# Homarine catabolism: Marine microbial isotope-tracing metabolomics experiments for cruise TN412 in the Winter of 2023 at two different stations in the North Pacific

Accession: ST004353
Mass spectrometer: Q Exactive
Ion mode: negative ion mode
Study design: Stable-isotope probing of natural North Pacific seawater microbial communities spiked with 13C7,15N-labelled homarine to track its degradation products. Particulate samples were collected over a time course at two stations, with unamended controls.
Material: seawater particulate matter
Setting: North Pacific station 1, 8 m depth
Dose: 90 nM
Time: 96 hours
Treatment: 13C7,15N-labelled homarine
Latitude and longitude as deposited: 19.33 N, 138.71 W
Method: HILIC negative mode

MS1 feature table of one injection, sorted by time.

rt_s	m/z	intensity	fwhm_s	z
684	119.946	1.1e5	6	-
684	135.894	8.3e4	7	-
684	305.089	6.2e4	7	-
684	130.956	6.2e4	6	-
684	128.900	5.6e4	4	-
684	242.104	4.7e4	7	-
684	159.066	4.5e4	7	-
684	232.925	3.8e4	6	-
684	195.811	3.8e4	7	-
684	209.934	3.6e4	6	-
684	146.024	3.5e4	20	-
684	197.808	3.5e4	7	-
684	121.943	3.2e4	8	-
684	143.034	3.1e4	4	-
684	328.169	3.0e4	9	-
684	142.916	2.8e4	7	-
684	99.008	2.5e4	30	-
684	173.045	2.5e4	17	-
684	123.984	2.4e4	8	-
685	255.233	2.3e5	223	1
685	61.001	1.8e5	7	-
685	283.265	1.4e5	140	-
685	132.899	5.8e4	7	-
685	108.936	5.7e4	6	-
685	61.027	4.2e4	11	-
685	212.018	3.5e4	10	-
685	170.833	3.4e4	8	-
686	74.961	8.8e4	10	-
686	107.035	5.4e4	6	-
686	74.024	4.8e4	44	-
686	91.029	3.3e4	6	-
686	222.970	2.4e4	9	-
687	85.028	1.6e5	13	-
687	100.984	9.1e4	5	-
687	116.034	3.0e4	36	-
687	118.951	2.4e4	4	-
688	115.039	1.2e5	16	-
688	180.926	6.4e4	10	-
688	240.881	4.1e4	6	-
688	175.061	4.1e4	20	-
688	246.898	3.7e4	9	-
688	283.630	3.4e4	8	-
689	143.071	4.8e4	31	-
689	180.958	3.7e4	12	-
689	140.933	3.2e4	9	-
689	219.175	3.1e4	22	-
689	135.970	3.0e4	12	-
689	346.872	3.9e4	9	-
690	224.013	4.4e4	8	-
690	146.965	4.4e4	14	-
691	243.099	8.6e4	11	-
691	206.047	5.9e4	72	-
691	205.071	4.0e4	5	-
691	262.908	3.6e4	14	-
692	162.959	1.6e5	17	-
692	140.965	4.4e4	7	-
693	72.992	3.0e4	6	-
693	293.177	2.9e4	8	-
693	135.044	1.9e4	7	-
694	103.998	1.3e5	15	-
694	84.008	8.6e4	95	-
694	195.051	7.1e4	10	-
694	166.957	4.9e4	16	-
694	94.992	3.7e4	16	-
694	148.112	2.8e4	6	-
695	141.001	9.2e4	33	-
695	107.049	2.8e4	15	-
696	204.913	4.3e4	10	-
696	235.122	2.9e4	11	-
696	93.017	2.7e4	7	-
697	88.039	7.8e4	8	-
698	192.988	4.0e4	9	-
698	179.056	2.6e4	8	-
699	88.987	8.3e4	44	-
699	209.934	6.2e4	12	-
699	197.022	3.1e4	5	-
700	95.975	2.1e5	20	-
700	171.006	1.3e5	8	-
700	234.932	9.7e4	12	-
700	109.040	9.2e4	6	-
700	318.096	8.9e4	10	-
700	230.917	5.1e4	7	-
700	86.024	4.6e4	12	-
700	65.013	4.5e4	21	-
701	235.954	8.7e4	16	-
701	170.996	7.1e4	25	-
701	174.962	6.8e4	15	-
701	313.932	5.1e4	15	-
701	91.029	4.9e4	12	-
702	154.062	9.4e4	13	-
702	171.139	4.9e4	20	-
702	287.912	4.4e4	11	-
702	187.061	3.4e4	29	-
702	155.946	2.2e5	11	-
702	214.080	1.3e5	54	-
702	165.040	9.0e4	15	-
702	96.984	8.3e4	17	-
702	150.937	7.8e4	12	-
702	234.922	5.7e4	11	-
702	114.935	3.2e4	7	-
703	210.932	2.5e5	14	-
703	286.912	2.4e5	11	-
703	292.892	2.1e5	9	-
703	134.972	1.6e5	14	-
703	288.909	1.2e5	11	-
703	156.954	9.9e4	9	-
703	233.924	9.1e4	11	-
703	63.999	7.2e4	66	-
703	216.922	6.3e4	16	-
703	312.899	5.6e4	8	-
703	311.902	5.5e4	9	-
703	195.939	5.3e4	10	-
703	176.929	4.3e4	13	-
704	310.903	2.3e5	9	-
704	364.890	5.7e4	9	-
704	199.170	5.5e4	37	-
704	128.034	5.1e4	7	-
704	370.869	4.8e4	7	-
704	228.915	4.2e4	16	-
704	293.892	4.1e4	7	-
704	134.960	3.8e4	19	-
705	212.877	4.3e4	29	-
705	143.034	3.8e4	13	-
706	143.107	1.6e5	127	-
706	297.973	5.8e4	11	-
706	235.122	3.9e4	9	-
706	294.888	3.9e4	9	-
706	319.955	3.6e4	8	-
707	61.027	7.7e4	29	-
707	163.061	5.3e4	13	-
707	163.999	5.3e4	12	-
707	146.024	3.7e4	19	-
707	136.936	3.5e4	14	-
708	79.956	1.1e5	12	-
708	77.969	8.1e4	15	-
708	138.019	7.7e4	41	-
708	78.966	6.8e4	16	-
708	125.004	6.2e4	9	-
708	193.014	4.3e4	9	-
708	212.132	4.1e4	47	-
708	275.030	3.9e4	8	-
710	101.060	1.5e5	130	-
710	301.998	5.6e4	9	-
710	135.970	4.9e4	77	-
710	123.986	2.7e4	13	-
710	123.940	2.6e4	13	-
711	61.036	8.7e4	23	-
711	130.027	5.8e4	12	-
711	321.050	4.9e4	7	-
711	212.016	3.7e4	6	-
712	129.055	6.5e4	34	-
712	178.036	5.4e4	10	-
712	168.024	3.4e4	10	-
713	211.038	8.3e4	9	-
713	145.013	3.8e4	8	-
714	101.023	8.9e4	42	-
714	168.050	3.9e4	14	-
714	283.630	3.8e4	23	-
715	99.925	3.0e4	7	-
716	212.018	4.5e4	48	-
716	211.278	3.0e4	4	-
717	138.032	8.1e4	10	-
717	144.975	3.6e4	10	-
718	171.139	4.9e4	50	-
719	151.039	6.3e4	33	-
719	280.104	6.7e4	11	-
719	157.012	4.1e4	7	-
719	113.023	2.4e4	6	-
720	339.904	3.8e4	6	-
720	159.066	3.4e4	10	-
720	91.029	2.8e4	16	-
721	191.056	4.5e4	14	-
722	273.009	3.8e4	8	-
722	152.072	2.8e4	10	-
722	143.071	2.7e4	6	-
723	146.058	1.5e5	11	-
723	207.036	8.5e4	10	-
723	127.050	4.4e4	12	-
724	168.040	4.1e4	10	-
725	167.043	1.4e5	12	-
725	145.050	5.3e4	27	-
725	87.019	3.0e4	9	-
726	195.051	7.9e4	11	-
726	289.055	4.9e4	10	-
726	151.075	4.0e4	13	-
726	195.906	3.0e4	12	-
727	61.017	1.4e5	15	-
727	109.040	5.3e4	15	-
727	331.115	4.8e4	8	-
727	226.901	3.0e4	9	-
728	167.057	4.4e4	57	-
728	294.904	3.9e4	20	-
730	61.027	7.1e4	29	-
730	339.905	3.6e4	6	-
730	165.040	3.2e4	24	-
731	103.998	1.9e5	38	-
731	166.022	1.4e5	17	-
731	131.045	1.4e5	12	-
732	93.033	2.5e5	44	-
732	132.042	4.0e4	6	-
733	95.975	8.5e4	22	-
734	228.070	3.3e4	10	-
735	173.045	8.0e4	19	-
736	341.109	1.1e5	12	-
736	246.930	4.7e4	8	-
736	211.278	3.7e4	16	-
736	157.012	3.7e4	6	-
736	99.044	2.5e4	15	-
737	219.051	1.2e5	9	-
737	80.011	5.0e4	43	-
737	114.935	2.9e4	12	-
738	146.965	5.1e4	50	-
738	339.905	3.7e4	6	-
738	122.032	7.6e4	17	-
738	328.880	3.7e4	40	-
739	150.937	5.0e4	24	-
739	116.079	3.8e4	6	-
739	123.987	2.5e4	9	-
740	180.958	6.3e4	32	-
740	61.005	4.2e4	7	-
742	222.915	1.3e5	45	-
742	144.975	3.8e4	14	-
742	246.930	3.4e4	5	-
742	107.049	3.0e4	14	-
742	78.958	2.8e4	18	-
743	106.040	2.2e5	7	-
743	109.040	8.4e4	6	-
743	61.017	6.6e4	6	-
743	294.904	4.1e4	25	-
743	146.024	3.8e4	33	-
743	87.019	2.7e4	9	-
744	156.943	2.0e5	74	-
744	168.027	8.1e4	7	-
744	77.969	3.1e4	4	-
745	162.959	2.1e5	46	-
745	146.045	1.8e5	10	-
745	346.056	9.1e4	15	-
745	235.122	5.2e4	45	-
745	199.170	5.0e4	24	-
745	168.050	3.8e4	24	-
745	71.013	3.1e4	10	-
746	61.027	6.1e4	10	-
746	312.012	4.5e4	23	-
746	212.877	3.5e4	7	-
746	72.008	3.3e4	7	-
746	328.926	3.1e4	25	-
746	347.054	2.4e4	9	-
746	136.891	2.4e4	14	-
748	74.993	9.2e4	42	-
749	92.050	1.0e5	101	-
749	86.024	3.7e4	10	-
750	228.932	1.4e5	42	-
750	204.913	5.2e4	49	-
750	219.175	3.1e4	16	-
751	122.967	1.8e5	52	-
752	74.024	8.2e4	14	-
752	284.268	2.6e4	9	-
752	188.939	1.6e5	49	-
752	112.998	2.7e4	7	-
753	104.034	1.8e5	11	-
753	61.027	6.8e4	29	-
753	244.906	3.2e4	23	-
753	107.049	2.8e4	18	-
754	214.080	1.6e5	95	-
754	262.908	8.7e4	25	-
754	166.957	7.9e4	49	-
754	123.901	5.3e4	112	-
754	188.056	5.1e4	7	-
754	339.905	5.0e4	45	-
754	140.965	4.7e4	55	-
755	145.050	6.5e4	14	-
756	61.036	7.9e4	19	-
757	236.031	6.2e4	8	-
757	65.013	6.1e4	9	-
757	123.988	2.6e4	7	-
758	214.048	2.4e5	11	-
759	273.993	5.9e4	11	-
762	214.082	1.3e5	11	-
762	141.001	9.3e4	24	-
762	117.091	7.8e4	218	-
762	184.002	3.3e4	12	-
762	88.003	3.3e4	6	-
763	61.005	5.5e4	16	-
763	186.026	4.0e4	9	-
764	151.056	2.1e5	10	-
764	202.003	7.2e4	15	-
765	316.078	7.3e4	9	-
765	343.077	5.6e4	9	-
765	353.028	5.5e4	7	-
765	212.877	3.1e4	15	-
765	103.052	1.7e5	10	-
765	337.063	1.6e5	9	-
765	129.032	1.6e5	10	-
765	107.066	1.4e5	9	-
765	134.048	1.2e5	10	-
765	169.024	1.2e5	14	-
765	150.052	9.3e4	11	-
765	321.095	9.1e4	6	-
765	133.051	5.1e4	10	-
765	106.068	4.9e4	10	-
765	245.972	4.6e4	5	-
765	157.012	4.4e4	14	-
765	106.062	2.6e4	7	-
766	149.055	1.6e5	10	-
766	359.045	6.2e4	11	-
766	231.023	5.7e4	12	-
766	338.060	4.7e4	6	-
766	357.135	4.0e4	10	-
766	320.099	3.9e4	5	-
766	112.985	3.8e4	36	-
766	320.011	3.4e4	7	-
766	129.018	2.5e4	4	-
767	208.020	1.4e5	18	-
767	150.059	1.1e5	9	-
767	174.041	1.0e5	14	-
767	181.014	9.7e4	13	-
767	283.630	4.2e4	21	-
767	226.018	2.4e4	8	-
768	114.935	4.3e4	11	-
769	194.997	1.5e5	8	-
769	131.034	1.3e5	6	-
769	131.082	4.2e4	8	-
769	168.050	3.6e4	8	-
770	193.071	3.9e4	10	-
773	131.034	1.8e5	7	-
774	339.037	8.6e4	9	-
774	141.001	7.8e4	15	-
774	361.019	5.8e4	7	-
774	173.957	3.6e4	6	-
774	219.175	2.9e4	7	-
775	83.024	9.7e4	7	-
775	65.013	5.5e4	13	-
775	71.013	4.7e4	39	-
775	143.034	3.5e4	7	-
775	182.043	3.0e4	4	-
775	284.268	2.7e4	13	-
776	160.061	6.6e4	9	-
776	88.003	3.5e4	25	-
777	61.001	1.9e5	10	-
778	154.947	1.0e5	35	-
779	161.045	1.1e5	25	-
779	89.036	3.7e4	8	-
779	136.043	3.4e4	6	-
780	137.040	5.8e4	10	-
780	259.977	5.8e4	8	-
780	187.024	4.3e4	10	-
780	114.019	2.9e4	13	-
781	88.039	1.7e5	10	-
781	194.004	1.1e5	12	-
781	157.012	3.3e4	4	-
781	406.903	3.2e4	9	-
781	299.969	2.5e4	8	-
782	187.987	5.7e4	8	-
782	227.104	4.2e4	11	-
782	74.024	3.2e4	21	-
783	61.001	2.5e5	4	-
783	155.009	4.5e4	11	-
784	341.109	4.8e4	16	-
784	116.959	3.0e4	12	-
785	65.013	3.7e4	5	-
787	328.926	4.3e4	22	-
788	196.935	2.8e4	9	-
789	78.958	4.5e4	33	-
789	173.957	3.2e4	12	-
789	170.996	2.9e4	14	-
790	61.027	7.2e4	44	-
790	91.029	4.4e4	11	-
790	272.019	3.9e4	25	-
790	128.034	2.8e4	11	-
790	115.920	2.7e4	15	-
791	106.040	1.3e5	5	-
791	294.904	6.8e4	30	-
791	109.040	5.5e4	6	-
791	134.972	2.4e4	11	-
792	415.147	4.0e4	9	-
792	157.012	3.3e4	9	-
792	123.988	2.6e4	17	-
792	82.960	2.3e4	9	-
792	96.987	2.2e4	7	-
793	122.967	2.1e5	127	-
793	80.974	5.4e4	15	-
793	312.902	2.6e4	7	-
794	93.017	2.4e4	8	-
796	194.939	4.2e4	42	-
796	168.050	4.0e4	24	-
796	65.013	3.7e4	8	-
796	114.935	3.2e4	8	-
797	214.081	1.4e5	11	-
798	171.006	6.7e4	15	-
798	129.018	6.0e4	24	-
798	135.970	3.2e4	7	-
799	61.017	1.6e5	8	-
799	310.878	2.4e4	9	-
800	106.040	1.2e5	7	-
801	82.960	3.1e4	5	-
802	166.957	8.5e4	60	-
803	144.975	4.6e4	41	-
804	214.081	1.8e5	11	-
804	141.001	1.2e5	18	-
804	92.050	1.2e5	102	-
